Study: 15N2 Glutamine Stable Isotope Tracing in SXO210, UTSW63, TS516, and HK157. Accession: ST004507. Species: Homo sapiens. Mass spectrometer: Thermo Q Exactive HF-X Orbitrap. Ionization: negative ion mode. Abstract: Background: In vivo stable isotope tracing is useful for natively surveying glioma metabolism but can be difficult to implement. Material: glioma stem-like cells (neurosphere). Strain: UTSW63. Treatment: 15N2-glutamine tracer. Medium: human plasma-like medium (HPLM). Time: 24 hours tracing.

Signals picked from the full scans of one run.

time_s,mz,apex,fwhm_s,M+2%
487,220.032,1.3e5,9,-
487,152.011,1.0e5,8,-
487,360.010,9.7e4,6,-
487,204.988,9.1e4,9,-
487,397.114,8.9e4,6,-
487,346.055,7.6e4,14,-
487,114.936,7.4e4,45,-
487,305.045,7.1e4,10,-
487,142.996,6.2e4,14,-
487,280.035,6.2e4,5,-
487,511.124,6.1e4,8,-
487,116.071,5.2e4,81,-
487,165.058,5.1e4,13,-
487,174.992,4.9e4,15,-
487,94.997,4.8e4,21,-
487,78.972,4.6e4,5,-
487,181.071,4.5e4,14,-
487,237.124,4.2e4,9,-
487,529.130,3.8e4,6,-
487,403.555,3.7e4,8,-
487,174.007,3.6e4,17,-
488,288.066,2.1e5,9,-
488,254.078,2.1e5,7,-
488,345.029,2.0e5,12,-
488,210.088,1.5e5,8,-
488,214.042,1.5e5,6,-
488,214.106,1.4e5,7,-
488,236.030,1.2e5,7,-
488,228.099,1.2e5,7,-
488,140.011,1.1e5,7,-
488,296.051,1.1e5,7,-
488,127.999,1.1e5,89,-
488,72.009,1.1e5,9,-
488,160.007,1.0e5,6,-
488,278.000,9.8e4,7,-
488,156.005,8.8e4,21,-
488,386.017,8.8e4,10,-
488,401.991,8.4e4,14,-
488,76.520,8.2e4,8,-
488,388.014,8.2e4,10,-
